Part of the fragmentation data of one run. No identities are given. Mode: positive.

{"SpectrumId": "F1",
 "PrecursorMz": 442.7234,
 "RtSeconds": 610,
 "moz": [315.1806, 247.2057, 121.0640, 133.0851, 413.7112, 299.6735, 292.2305, 260.1391, 227.1316, 404.8056, 254.1383, 440.8382, 395.3239, 366.0894, 162.8936, 217.9663, 156.1376, 335.2617, 162.9445, 164.0795, 387.1676, 420.7438, 440.3035, 386.6587, 291.2344, 104.1101, 439.2350, 119.0942, 236.0223, 376.2729, 420.2011, 177.1092, 260.8908, 401.1701, 175.1216, 341.2382],
 "intensity": [100, 33, 29, 27, 22, 19, 18, 18, 16, 16, 16, 15, 15, 14, 14, 14, 14, 14, 13, 13, 13, 13, 13, 13, 13, 13, 13, 12, 12, 12, 12, 12, 12, 12, 12, 12]}

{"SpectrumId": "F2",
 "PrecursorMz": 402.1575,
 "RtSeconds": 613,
 "moz": [402.1549, 167.9931, 235.1684, 345.1060, 145.0990, 119.0834, 205.1559, 121.1007, 341.2025, 159.1185, 340.3506, 157.0998, 199.1320, 267.9521, 359.2147, 131.0850, 355.8768, 349.9659, 135.0785, 358.1518, 184.1312, 134.0787, 169.9905, 195.9684, 177.9829, 376.9953, 95.0504, 105.0321, 176.1107, 336.9761, 346.1269, 347.9286, 105.0647, 184.0731, 336.1984, 180.1160],
 "intensity": [100, 55, 48, 31, 22, 19, 19, 19, 16, 16, 15, 14, 14, 13, 13, 13, 13, 12, 12, 12, 12, 11, 11, 11, 11, 11, 11, 11, 11, 11, 11, 11, 10, 10, 10, 10]}

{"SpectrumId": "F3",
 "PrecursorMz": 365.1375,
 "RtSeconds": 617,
 "moz": [365.1336, 325.2097, 219.9925, 326.2153, 327.2288, 162.0819, 198.0858, 272.1644, 121.0963, 315.1547, 321.1823, 203.1852, 278.8901, 141.0906, 348.2961, 198.1502, 314.1168, 320.2841, 243.1038, 137.1308, 363.2861, 194.1699, 235.1060, 304.9782, 349.2612, 125.0950, 257.9290, 321.2180, 187.1490, 234.8680, 289.1056, 305.2494, 325.1607, 232.9262, 258.1336, 347.1916],
 "intensity": [100, 43, 24, 21, 19, 17, 17, 17, 16, 15, 14, 14, 14, 14, 14, 14, 13, 13, 13, 12, 12, 12, 12, 12, 12, 11, 11, 11, 10, 10, 10, 10, 10, 10, 10, 9]}

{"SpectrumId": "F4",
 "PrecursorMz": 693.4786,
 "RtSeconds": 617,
 "moz": [693.4732, 392.3122, 375.2439, 345.2461, 560.8729, 219.1020, 399.7523, 550.5190, 492.2433, 327.2222, 363.2050, 184.0798, 325.2289, 345.1019, 388.2727, 194.9360, 328.0848, 388.1159, 661.3175, 264.9018, 653.1848, 658.8785, 547.2272, 389.1516, 239.1513, 270.3125, 690.3928, 237.0722, 346.2341, 674.4214, 368.2669, 605.3126, 690.9054, 338.2046, 385.1301, 389.2302],
 "intensity": [100, 13, 12, 11, 9, 9, 9, 9, 8, 8, 8, 8, 8, 8, 8, 8, 8, 8, 8, 8, 8, 8, 7, 7, 7, 7, 7, 7, 7, 7, 7, 7, 7, 7, 7, 7]}

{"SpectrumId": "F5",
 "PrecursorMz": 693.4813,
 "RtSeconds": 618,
 "moz": [693.4731, 393.2439, 184.0798, 426.2935, 668.9807, 282.1033, 419.2879, 376.2498, 273.1799, 671.0464, 691.4078, 407.2349, 109.1010, 651.1925, 666.2861, 288.9297, 365.1312, 176.1160, 189.1610, 609.0887, 655.2719, 587.8188, 237.1060, 317.1363, 456.1157, 512.2955, 445.9845, 341.2198, 375.2468, 377.2155, 691.7689, 199.0954, 327.2203, 480.5291, 569.4126, 689.9015],
 "intensity": [100, 16, 12, 12, 10, 9, 9, 9, 9, 8, 8, 8, 8, 8, 8, 8, 7, 7, 7, 7, 7, 7, 7, 7, 7, 7, 7, 7, 7, 7, 7, 6, 6, 6, 6, 6]}

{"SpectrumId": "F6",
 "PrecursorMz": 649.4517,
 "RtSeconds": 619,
 "moz": [649.4473, 327.2267, 345.2427, 343.2301, 345.1046, 158.9603, 220.9292, 375.9834, 232.1068, 491.7356, 510.6075, 197.0451, 327.2814, 512.2999, 337.0929, 342.8576, 328.2342, 543.3513, 343.2074, 622.6904, 331.2176, 182.0844, 532.8044, 431.8628, 617.7440, 335.2210, 338.1277, 342.2138, 431.2923, 105.0728, 623.0480, 329.2430, 646.6195, 289.9724, 313.2004, 344.2187],
 "intensity": [100, 24, 14, 13, 10, 8, 8, 8, 8, 8, 8, 7, 7, 7, 7, 7, 7, 7, 7, 7, 7, 6, 6, 6, 6, 6, 6, 6, 6, 6, 6, 6, 6, 6, 6, 6]}

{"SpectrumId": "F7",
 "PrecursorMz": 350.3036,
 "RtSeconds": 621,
 "moz": [350.3019, 264.2659, 119.0877, 200.9672, 187.1518, 307.1718, 184.0731, 133.9543, 295.2287, 124.9993, 270.3120, 265.1389, 301.1982, 285.0592, 301.1706, 311.1926, 230.8775, 348.1773, 243.9020, 161.1306, 291.1463, 138.0927, 219.1403, 264.9633, 309.1841, 208.1828, 290.9799, 304.2350, 329.0697, 333.2818, 275.1208, 283.1773, 348.2256, 148.0802, 164.9704, 189.1610],
 "intensity": [100, 12, 9, 9, 8, 8, 8, 8, 8, 8, 7, 7, 7, 7, 7, 7, 6, 6, 6, 6, 6, 6, 6, 6, 6, 6, 6, 6, 6, 6, 6, 6, 6, 5, 5, 5]}

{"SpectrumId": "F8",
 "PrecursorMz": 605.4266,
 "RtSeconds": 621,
 "moz": [605.4199, 327.2267, 602.2075, 293.1328, 504.2731, 283.0902, 219.1727, 548.4384, 528.9695, 249.0887, 328.2327, 602.4858, 266.9041, 175.1454, 515.0378, 240.2698, 171.0659, 223.0286, 485.9539, 332.6644, 457.2086, 603.1993, 313.2251, 585.3894, 173.0813, 385.1849, 403.9013, 314.1980, 407.1596, 336.9212, 583.2871, 598.8666, 347.2792, 369.2186, 330.2368, 500.3212],
 "intensity": [100, 15, 13, 11, 10, 10, 9, 9, 8, 8, 8, 8, 8, 8, 8, 7, 7, 7, 7, 7, 7, 7, 6, 6, 6, 6, 6, 6, 6, 5, 5, 5, 5, 5, 5, 5]}

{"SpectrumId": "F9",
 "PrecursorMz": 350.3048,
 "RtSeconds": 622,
 "moz": [350.3028, 184.0732, 340.2110, 311.2348, 294.2174, 339.0031, 191.1452, 311.1962, 297.0953, 264.2674, 345.9973, 270.3122, 288.1590, 314.9358, 331.9571, 157.0990, 184.0097, 247.9311, 178.9267, 299.2707, 334.1472, 252.9830, 306.1716, 137.9618, 164.1535, 309.2192, 307.1998, 332.2073, 283.2109, 333.2383, 348.2220, 256.0182, 264.9505, 141.1261, 348.2665, 128.9868],
 "intensity": [100, 19, 12, 11, 10, 9, 9, 9, 8, 8, 8, 8, 8, 8, 7, 7, 7, 7, 7, 7, 7, 7, 7, 7, 7, 7, 6, 6, 6, 6, 6, 6, 6, 5, 5, 5]}

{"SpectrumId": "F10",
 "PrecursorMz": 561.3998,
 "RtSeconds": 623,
 "moz": [561.3969, 327.2276, 117.0916, 306.8929, 451.1691, 265.1902, 482.8704, 287.0789, 539.3972, 558.5237, 342.8247, 499.8007, 120.0801, 280.9247, 313.2181, 171.0608, 559.4130, 505.2122, 533.9246, 478.3417, 559.3774, 128.9483, 519.2560, 270.9806, 145.0181, 388.9987, 324.1998, 455.9798, 517.2626, 397.9242, 425.2424, 477.1889, 154.0730, 521.2806, 524.3005, 553.8536],
 "intensity": [100, 9, 7, 7, 7, 6, 6, 6, 6, 6, 6, 6, 6, 6, 6, 6, 6, 5, 5, 5, 5, 5, 5, 4, 4, 4, 4, 4, 4, 4, 4, 4, 4, 4, 4, 4]}

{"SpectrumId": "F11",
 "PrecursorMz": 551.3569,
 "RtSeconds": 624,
 "moz": [184.0742, 551.3509, 104.1053, 369.3321, 158.9654, 445.7535, 226.1244, 549.3190, 283.1774, 367.2634, 489.2852, 535.7012, 307.2103, 422.1945, 127.0323, 468.5552, 180.9557, 426.3183, 461.2363, 186.0834, 216.9217, 156.0755, 125.0055, 492.1906, 202.0776, 240.1033, 166.0586, 217.0771, 270.9675, 331.1635, 412.2232, 534.1132, 283.0334],
 "intensity": [100, 84, 33, 18, 14, 13, 13, 13, 12, 11, 11, 11, 10, 10, 10, 10, 10, 10, 10, 10, 9, 9, 9, 9, 9, 9, 8, 8, 8, 8, 8, 8, 8]}

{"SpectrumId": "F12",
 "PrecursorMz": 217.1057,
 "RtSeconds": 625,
 "moz": [217.1030, 150.1434, 192.0845, 180.9931, 171.0321, 157.9307, 199.1095, 207.1217, 215.1461, 192.9544],
 "intensity": [100, 13, 13, 11, 11, 11, 10, 7, 6, 4]}

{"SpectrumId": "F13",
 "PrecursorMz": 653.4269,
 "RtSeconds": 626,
 "moz": [653.4203, 327.2325, 566.6425, 243.1442, 204.9735, 505.2612, 135.0090, 331.2063, 336.0998, 499.3379, 321.2549, 390.9597, 357.0904, 430.9452, 609.2557, 602.0316, 341.2125, 323.1977, 331.2127, 427.3173, 386.1893, 618.3032, 322.2425, 578.1985, 560.1096, 350.2935, 622.8245, 328.2288, 651.3223, 352.1658, 507.1508, 651.4200, 315.2218, 163.1122, 401.9398, 467.4184],
 "intensity": [100, 18, 14, 14, 13, 12, 12, 12, 12, 12, 12, 12, 11, 11, 11, 11, 11, 10, 10, 10, 10, 10, 10, 10, 10, 9, 9, 9, 9, 9, 9, 9, 9, 9, 9, 9]}

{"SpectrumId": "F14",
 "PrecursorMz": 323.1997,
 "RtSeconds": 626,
 "moz": [321.2396, 273.2358, 285.2260, 311.6948, 305.1798, 181.9904, 277.1944, 121.0985, 129.0658, 231.2163, 280.9512, 299.1776, 304.6829, 304.7107, 207.1704, 250.0948, 310.1823, 186.2250, 277.2607, 299.9733, 305.2320, 225.1258, 146.9706, 292.9897, 133.1034, 251.0746, 285.8897, 278.2391, 287.1395, 215.1782, 170.9019, 258.8984, 321.1788, 170.1768, 311.1645],
 "intensity": [100, 19, 18, 17, 16, 16, 15, 15, 15, 14, 14, 14, 13, 13, 12, 12, 12, 12, 12, 12, 11, 11, 10, 9, 9, 9, 9, 8, 8, 8, 7, 6, 6, 6, 5]}

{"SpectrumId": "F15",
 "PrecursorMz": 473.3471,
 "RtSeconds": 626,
 "moz": [473.3443, 463.0869, 270.2405, 306.0426, 191.9967, 299.1603, 405.2181, 143.0833, 307.0147, 393.3597, 413.1204, 261.8431, 306.0177, 400.7078, 471.2469, 167.9153, 198.1445, 221.1185, 235.0998, 345.1609, 426.9634, 271.1115, 372.1573, 426.3139, 250.1262, 355.2198, 419.3651, 226.9510, 272.0298, 441.4985, 149.0577, 426.8195, 306.2306, 207.0272, 405.3263, 458.4008],
 "intensity": [100, 7, 6, 6, 6, 6, 5, 5, 5, 5, 5, 5, 5, 5, 5, 4, 4, 4, 4, 4, 4, 4, 4, 4, 4, 4, 4, 4, 4, 4, 4, 4, 4, 4, 4, 4]}

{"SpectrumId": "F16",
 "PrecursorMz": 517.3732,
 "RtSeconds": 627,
 "moz": [517.3715, 180.9622, 468.7487, 472.7342, 515.2917, 497.1033, 156.1376, 426.3221, 465.2608, 515.3358, 464.8059, 184.1040, 321.2371, 200.0344, 206.9269, 351.2923, 514.2972, 210.0534, 515.3693, 270.8755, 264.2737, 479.2950, 313.8840, 407.2156, 281.1847, 344.2224, 166.8699, 453.1578, 480.3326, 477.3320, 497.9467, 510.8234, 327.2346, 325.1211, 207.1045],
 "intensity": [100, 13, 11, 11, 10, 10, 9, 9, 9, 9, 9, 9, 8, 8, 8, 8, 8, 8, 8, 8, 7, 7, 7, 7, 7, 7, 6, 6, 6, 6, 6, 6, 6, 6, 5]}

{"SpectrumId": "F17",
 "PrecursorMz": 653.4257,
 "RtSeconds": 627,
 "moz": [653.4181, 349.2832, 343.2209, 651.4243, 327.2327, 145.0180, 351.2550, 490.7916, 295.0542, 375.1888, 287.0079, 323.1987, 613.4578, 384.9153, 516.9183, 518.1362, 350.2882, 608.9510, 623.4454, 586.1454, 616.1818, 453.1578, 634.4105, 226.9542, 283.1604, 650.4611, 328.2393, 346.1155, 330.9351, 345.2423, 330.2403, 351.3035, 448.8806, 585.3362, 156.0878, 329.2380],
 "intensity": [100, 22, 21, 20, 19, 15, 14, 13, 13, 13, 13, 13, 12, 12, 12, 12, 11, 11, 11, 11, 11, 11, 11, 10, 10, 10, 10, 10, 10, 10, 10, 10, 10, 10, 9, 9]}

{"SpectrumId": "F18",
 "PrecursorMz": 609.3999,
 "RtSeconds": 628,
 "moz": [609.3959, 327.2264, 323.2007, 301.1810, 325.2127, 606.4247, 222.1408, 426.3264, 218.0781, 307.1788, 467.3970, 581.9517, 331.1923, 565.3027, 328.2291, 311.2569, 238.1368, 263.1943, 432.7443, 215.0789, 270.9772, 241.1035, 337.1112, 497.1878, 414.8780, 481.1706, 521.9032, 568.2877, 135.0021, 244.8976, 457.9962, 605.9543, 126.0875, 242.8743, 324.2054, 553.3197],
 "intensity": [100, 22, 12, 10, 9, 8, 8, 8, 8, 8, 7, 7, 7, 7, 7, 7, 7, 7, 7, 7, 7, 6, 6, 6, 6, 6, 6, 6, 6, 6, 6, 6, 6, 6, 6, 6]}

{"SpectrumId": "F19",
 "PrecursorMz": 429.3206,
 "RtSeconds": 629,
 "moz": [429.3166, 426.8247, 426.3302, 407.2076, 242.1955, 311.9513, 408.2071, 311.3062, 207.1074, 242.9797, 253.1887, 165.0343, 369.1726, 106.0707, 216.9832, 393.1822, 417.8017, 201.1591, 372.4454, 427.2869, 373.2717, 283.3246, 388.1355, 263.1587, 426.2729, 426.4496, 162.9509, 164.9525, 390.2158, 257.2232, 387.0267, 169.0571, 409.2625, 269.2208, 251.0903, 422.3252],
 "intensity": [100, 13, 12, 9, 8, 8, 7, 6, 6, 6, 6, 6, 6, 6, 6, 6, 6, 5, 5, 5, 5, 5, 5, 5, 5, 5, 5, 5, 5, 5, 5, 5, 4, 4, 4, 4]}

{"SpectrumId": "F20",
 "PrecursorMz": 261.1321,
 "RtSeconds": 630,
 "moz": [261.1303, 229.1419, 231.1406, 134.1086, 217.2002, 196.9250, 207.9675, 230.1311, 151.0299, 219.1138, 202.9640, 204.1423, 150.1312, 134.9997, 207.9273, 236.9527, 171.1102, 225.0064, 224.9288, 225.0422],
 "intensity": [100, 11, 11, 10, 9, 9, 9, 8, 8, 8, 8, 7, 7, 7, 6, 6, 5, 4, 4, 3]}

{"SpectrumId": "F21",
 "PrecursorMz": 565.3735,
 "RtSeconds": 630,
 "moz": [565.3708, 508.4603, 253.1443, 327.2202, 104.1081, 410.9350, 563.1564, 264.2686, 355.2087, 425.2217, 312.2783, 143.0619, 155.0684, 402.9419, 506.3622, 153.1234, 387.1363, 284.9684, 358.1291, 376.1301, 279.0730, 286.2936, 415.0279, 525.3185, 527.8257, 541.2751, 199.0842, 287.1429, 324.2892, 545.2969, 498.2045, 309.1806, 172.1191, 376.9681, 287.1665, 186.0915],
 "intensity": [100, 9, 9, 9, 8, 8, 8, 8, 8, 8, 8, 7, 7, 7, 7, 7, 7, 7, 7, 7, 6, 6, 6, 6, 6, 6, 6, 6, 6, 6, 6, 6, 6, 6, 5, 5]}

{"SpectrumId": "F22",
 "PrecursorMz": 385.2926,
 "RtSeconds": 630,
 "moz": [385.2905, 327.2296, 328.2247, 325.2129, 322.0175, 143.0738, 301.0083, 370.3207, 183.0336, 269.2306, 351.2066, 365.3092, 341.2125, 343.2220, 361.2278, 383.1993, 201.1224, 315.2430, 308.2854, 383.3271, 331.1923, 330.2404, 363.2467, 301.9309, 313.2110, 248.9222, 290.9290, 301.2224, 314.8650, 292.9760, 352.3152, 299.2740, 362.8902, 366.3713, 370.2211, 341.2566],
 "intensity": [100, 17, 9, 7, 6, 6, 5, 5, 5, 5, 5, 5, 4, 4, 4, 4, 4, 4, 4, 4, 4, 4, 4, 4, 4, 3, 3, 3, 3, 3, 3, 3, 3, 3, 3, 3]}

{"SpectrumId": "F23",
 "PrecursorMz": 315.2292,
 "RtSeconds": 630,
 "moz": [315.2300, 313.2116, 231.9098, 304.6794, 297.2787, 186.0969, 232.8958, 247.2483, 136.9328, 265.2452, 217.0887, 294.9380, 297.1947, 298.1836, 201.0885, 203.9405, 223.0612, 145.0732, 118.0410, 210.0275, 163.0156, 178.9293, 150.1531, 139.0391, 204.0627, 312.2642, 161.0902, 223.1118, 251.1849, 188.0568],
 "intensity": [100, 25, 16, 15, 14, 14, 14, 14, 13, 13, 13, 12, 12, 12, 12, 11, 11, 11, 11, 11, 10, 10, 10, 9, 9, 8, 7, 7, 7, 6]}

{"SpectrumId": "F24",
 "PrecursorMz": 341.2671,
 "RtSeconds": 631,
 "moz": [341.2661, 282.0464, 276.9326, 153.0913, 323.1986, 339.2228, 339.2558, 223.1147, 285.0927, 185.1018, 325.2170, 106.0871, 114.9970, 131.0905, 252.7139, 93.0720, 143.9989, 204.9335, 339.1862, 281.1692, 301.1395, 294.9517, 324.1996, 105.0320, 175.0821, 189.1692, 318.2039, 338.3693, 258.9368, 295.1944, 189.0433, 197.1010],
 "intensity": [100, 7, 7, 6, 6, 6, 6, 6, 6, 6, 6, 6, 6, 6, 6, 5, 5, 5, 5, 4, 4, 4, 4, 4, 4, 4, 4, 4, 4, 4, 3, 3]}

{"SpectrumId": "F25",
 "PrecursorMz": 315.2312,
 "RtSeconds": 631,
 "moz": [315.2278, 313.6760, 299.1901, 188.9667, 313.7007, 256.1518, 149.1160, 123.1151, 272.2924, 265.2322, 255.2162, 185.9123, 313.1792, 145.0732, 242.1800, 222.9542, 185.1316, 254.1046, 159.1034, 268.3072, 313.2920, 285.1633, 213.0755, 157.1015, 219.1108, 176.9436, 257.1465, 191.1809, 192.1425, 199.0757, 301.0082, 228.9823, 313.2150, 138.9711, 226.0883, 258.2775],
 "intensity": [100, 18, 16, 15, 14, 14, 14, 13, 13, 13, 13, 12, 12, 12, 12, 11, 11, 11, 11, 11, 11, 11, 10, 10, 10, 10, 10, 9, 9, 9, 9, 9, 9, 8, 8, 8]}

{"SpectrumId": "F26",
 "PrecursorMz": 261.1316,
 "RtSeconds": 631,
 "moz": [261.1286, 142.1611, 128.9867, 243.1969, 222.9334, 199.1150, 259.2796, 188.1441, 202.9498, 259.1922, 146.9972, 120.0779, 247.9749, 250.9516, 259.1069, 212.9303, 258.2775, 193.2364, 206.8583, 178.1687],
 "intensity": [100, 13, 13, 12, 11, 11, 10, 10, 9, 9, 8, 8, 8, 8, 7, 7, 7, 6, 6, 5]}

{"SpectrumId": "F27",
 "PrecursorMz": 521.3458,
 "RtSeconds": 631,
 "moz": [521.3455, 184.0690, 186.9395, 519.3391, 335.1882, 215.0847, 230.9681, 282.9060, 518.3174, 201.1619, 194.1948, 323.2006, 200.1104, 339.0909, 166.1586, 135.0020, 249.2489, 518.2133, 260.1231, 355.1899, 480.0404, 155.0648, 257.1912, 379.2746, 370.2326, 405.0820, 250.1797, 434.8582, 411.2457, 518.0638, 296.9374, 377.0763, 379.2203, 426.3181, 519.2558, 328.2218],
 "intensity": [100, 21, 12, 12, 11, 11, 11, 11, 11, 10, 10, 10, 9, 9, 9, 9, 9, 9, 9, 8, 8, 8, 8, 8, 8, 8, 8, 8, 7, 7, 7, 7, 7, 7, 7, 7]}

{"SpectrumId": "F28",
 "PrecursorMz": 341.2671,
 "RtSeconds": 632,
 "moz": [341.2656, 254.2423, 233.1692, 323.2042, 287.8954, 266.1925, 320.9790, 331.2078, 105.0320, 312.0778, 200.1132, 317.0795, 339.7068, 217.1122, 247.1200, 260.8136, 186.9204, 207.1160, 326.2921, 339.1935, 311.2030, 296.1971, 322.2746, 301.0876, 265.2646, 298.2626, 282.8960, 187.1517, 281.8593, 214.1459, 313.0454, 339.2309, 325.1427, 339.2888, 296.3410, 299.2421],
 "intensity": [100, 13, 10, 10, 10, 9, 9, 9, 8, 8, 8, 8, 8, 7, 7, 7, 7, 7, 7, 7, 6, 6, 6, 6, 6, 6, 6, 5, 5, 5, 5, 5, 5, 5, 4, 4]}

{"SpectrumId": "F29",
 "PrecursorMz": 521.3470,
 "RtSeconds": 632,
 "moz": [521.3423, 327.2282, 323.0861, 230.0798, 243.1186, 476.7888, 134.9997, 407.2077, 113.0609, 481.3058, 286.0310, 478.3370, 516.1539, 155.0627, 518.4715, 256.9008, 505.2879, 315.0027, 421.2145, 474.1806, 381.1877, 314.9321, 389.7525, 363.1935, 435.2401, 513.8190, 175.1374, 437.1687, 321.8567, 394.9837, 111.0428, 186.0779, 446.2618, 507.3120, 157.0466, 477.3278],
 "intensity": [100, 11, 10, 9, 8, 8, 7, 7, 7, 7, 7, 7, 6, 6, 6, 6, 6, 6, 6, 6, 5, 5, 5, 5, 5, 5, 5, 5, 5, 5, 5, 5, 5, 5, 5, 5]}

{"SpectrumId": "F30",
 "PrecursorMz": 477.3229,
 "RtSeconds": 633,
 "moz": [167.0666, 475.3015, 471.8563, 439.1345, 271.0623, 330.2404, 448.4548, 224.9735, 252.0373, 458.3028, 348.9575, 149.9800, 309.0141, 449.3403, 361.2051, 410.1648, 453.1748, 277.1115, 444.2419, 158.9603, 173.0708, 150.0605, 172.1074, 167.9901, 318.8646, 346.2711, 325.2073, 288.2331, 458.3625, 203.1029, 435.8880, 455.1300, 225.9716, 164.1170, 193.9841, 429.8304],
 "intensity": [100, 99, 90, 75, 72, 68, 65, 64, 64, 62, 58, 56, 55, 54, 53, 53, 51, 50, 48, 47, 47, 46, 46, 45, 45, 45, 44, 43, 43, 42, 42, 42, 41, 40, 40, 40]}

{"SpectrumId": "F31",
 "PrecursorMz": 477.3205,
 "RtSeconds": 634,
 "moz": [477.3170, 439.1383, 475.3209, 426.3223, 279.1727, 269.9528, 475.2710, 149.0602, 270.9838, 172.1165, 173.0751, 364.8872, 415.2064, 408.2003, 269.1751, 156.0730, 285.0273, 376.3232, 193.9897, 433.2827, 184.0717, 190.1586, 190.9251, 337.1650, 362.2233, 377.2078, 407.8385, 295.2013, 351.8671, 345.1426, 402.7023, 188.0623, 308.0182, 354.2155, 395.1895, 212.0861],
 "intensity": [100, 16, 14, 13, 13, 12, 12, 12, 12, 12, 12, 12, 11, 11, 10, 10, 10, 10, 10, 10, 10, 10, 10, 10, 10, 10, 10, 10, 10, 9, 9, 9, 9, 9, 9, 9]}

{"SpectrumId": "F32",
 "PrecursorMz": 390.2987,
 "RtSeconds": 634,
 "moz": [390.2969, 349.2439, 270.9838, 382.2766, 314.1733, 329.2665, 363.0306, 332.2580, 244.9381, 360.0034, 368.1257, 144.9606, 319.9922, 349.9993, 218.0692, 343.3185, 135.0321, 266.8553, 223.2010, 348.9948, 371.7583, 347.2162, 175.1190, 356.1996, 167.9772, 372.2670, 338.2010, 342.2279, 368.9051, 256.9200, 142.0117, 286.8934, 373.9680],
 "intensity": [100, 16, 15, 15, 14, 14, 14, 14, 13, 13, 13, 13, 13, 13, 13, 12, 12, 12, 12, 12, 12, 11, 11, 11, 11, 11, 10, 10, 10, 10, 9, 9, 9]}

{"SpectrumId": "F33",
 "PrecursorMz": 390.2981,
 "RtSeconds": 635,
 "moz": [390.2977, 257.1499, 298.1013, 340.2134, 323.1937, 388.3553, 168.0160, 349.0841, 172.1088, 328.2444, 388.3985, 149.0214, 345.2241, 173.0971, 185.9477, 314.9500, 351.0129, 136.1097, 217.1006, 358.1406, 371.2675, 354.1407, 204.9793, 309.9406, 327.2240, 283.1104, 360.0090, 364.9596, 307.0638, 370.2596, 125.9892, 347.0495, 311.9620],
 "intensity": [100, 10, 10, 10, 9, 9, 9, 9, 8, 8, 8, 8, 8, 8, 8, 8, 8, 8, 8, 8, 7, 7, 6, 6, 6, 6, 6, 6, 6, 6, 6, 6, 6]}

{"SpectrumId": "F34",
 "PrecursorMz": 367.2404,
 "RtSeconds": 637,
 "moz": [327.2305, 325.2108, 328.2325, 365.1386, 329.2453, 265.2713, 309.2000, 310.2055, 196.1691, 365.2739, 367.2366, 139.1143, 194.1680, 347.2275, 240.0109, 343.1933, 130.1648, 345.2537, 291.1362, 333.2735, 115.9787, 163.1072, 227.1821, 244.2223, 126.9426, 226.1813, 226.2262, 170.9281, 325.1717, 256.1902, 259.0940, 306.2762, 310.1684, 122.0575, 321.1112, 246.1763],
 "intensity": [100, 41, 40, 31, 30, 29, 28, 28, 27, 25, 21, 18, 18, 18, 18, 18, 17, 17, 17, 17, 16, 16, 16, 16, 16, 16, 16, 15, 15, 15, 15, 15, 15, 14, 14, 14]}

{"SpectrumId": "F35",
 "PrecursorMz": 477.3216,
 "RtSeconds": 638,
 "moz": [477.3164, 173.0766, 475.3227, 439.1353, 423.2542, 167.0708, 441.3106, 337.1588, 323.2258, 171.0659, 190.8619, 271.0821, 326.8929, 163.1122, 311.3120, 142.1042, 474.2979, 432.8686, 474.3542, 149.0578, 322.8681, 338.9628, 457.3534, 462.3499, 175.0848, 341.1758, 410.2940, 435.2859, 121.9981, 434.2195, 475.1738, 127.0357, 216.9246, 226.1603, 385.1459, 424.2006],
 "intensity": [100, 18, 17, 16, 10, 10, 10, 10, 9, 9, 9, 9, 9, 9, 9, 8, 8, 8, 8, 8, 8, 8, 8, 8, 7, 7, 7, 7, 7, 7, 7, 6, 6, 6, 6, 6]}

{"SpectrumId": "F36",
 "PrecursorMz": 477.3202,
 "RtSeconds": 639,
 "moz": [477.3212, 475.3210, 439.1261, 216.1631, 246.2011, 149.1331, 278.2789, 149.0551, 474.2934, 128.0392, 163.1173, 174.0829, 204.0911, 310.3190, 427.8028, 103.0407, 412.6918, 161.1331, 173.0796, 167.0782, 435.2885, 458.2219, 151.1449, 351.0798, 343.1894, 366.2951, 246.0949, 252.0973, 314.9533, 358.1479, 153.0520, 250.0885, 171.0555, 299.1363, 337.1916, 384.9075],
 "intensity": [100, 16, 10, 9, 8, 8, 7, 7, 7, 7, 7, 7, 7, 7, 7, 6, 6, 6, 6, 6, 6, 6, 6, 6, 6, 6, 6, 6, 6, 6, 6, 6, 6, 6, 5, 5]}

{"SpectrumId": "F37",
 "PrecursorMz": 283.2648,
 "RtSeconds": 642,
 "moz": [283.2643, 129.0728, 245.1502, 199.1490, 161.1358, 119.0856, 280.1115, 265.1678, 169.0936, 223.1477, 107.1002, 181.1727, 187.9260, 267.1028, 145.0997, 239.2531, 281.1884, 193.1537, 279.9950, 183.1173, 206.1122],
 "intensity": [100, 9, 9, 7, 7, 7, 7, 6, 6, 6, 6, 5, 5, 5, 5, 5, 4, 4, 4, 4, 3]}

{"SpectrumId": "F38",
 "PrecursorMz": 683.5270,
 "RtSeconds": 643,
 "moz": [683.5230, 338.2354, 356.2462, 384.2422, 637.5240, 339.2403, 326.2362, 386.2391, 385.2441, 308.2235, 322.2701, 638.5353, 357.2532, 348.6866, 344.2430, 382.9271, 639.5308, 321.2415, 166.0741, 380.2485, 356.1963, 623.4910, 211.0847, 275.1607, 172.1167, 621.5485, 338.9704, 363.2206, 365.9680, 383.2933, 312.2189, 382.2193, 425.2632, 619.5219, 209.0425, 387.2112],
 "intensity": [100, 77, 59, 41, 40, 25, 21, 20, 12, 10, 10, 9, 7, 7, 6, 6, 6, 6, 6, 6, 5, 5, 5, 5, 5, 5, 5, 5, 5, 5, 5, 5, 5, 5, 4, 4]}

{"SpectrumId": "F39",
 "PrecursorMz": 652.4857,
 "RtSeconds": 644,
 "moz": [652.4825, 354.2108, 597.4614, 597.4997, 322.2746, 453.2906, 650.4869, 351.1363, 372.2194, 241.0688, 334.2166, 353.1605, 352.2155, 421.2549, 354.7705, 198.0132, 356.1980, 217.0011, 227.0533, 264.2709, 245.0350, 650.4369, 254.0860, 293.1468, 295.1333, 324.1607, 599.4783, 141.9882, 598.4770, 351.3601, 357.1903, 381.1650, 626.4846, 342.1731, 355.2224, 111.1227],
 "intensity": [100, 42, 29, 17, 13, 13, 12, 12, 11, 11, 11, 11, 11, 11, 10, 10, 10, 10, 10, 10, 9, 9, 9, 9, 9, 9, 9, 9, 9, 9, 9, 9, 9, 9, 9, 8]}

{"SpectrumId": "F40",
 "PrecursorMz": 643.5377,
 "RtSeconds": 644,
 "moz": [623.5273, 624.5306, 343.2271, 345.2444, 282.2775, 625.5410, 283.2939, 322.2718, 341.2268, 348.2806, 643.5320, 361.2737, 493.8305, 265.1743, 493.3618, 165.0908, 385.2831, 341.2104, 346.2272, 342.2195, 346.2511, 356.2377, 597.5017, 324.1965, 630.5305, 163.0768, 480.8918, 323.1940, 344.2329, 360.2647, 502.8536, 123.0888, 286.1897, 345.1088, 504.3363, 638.3527],
 "intensity": [100, 45, 27, 25, 21, 15, 15, 13, 10, 10, 8, 8, 7, 7, 7, 7, 7, 6, 6, 6, 6, 6, 6, 6, 6, 6, 6, 6, 6, 6, 6, 6, 5, 5, 5, 5]}

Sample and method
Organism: Streptococcus infantis
Acquired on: maXis
Sample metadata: material: biofilm extract
Study: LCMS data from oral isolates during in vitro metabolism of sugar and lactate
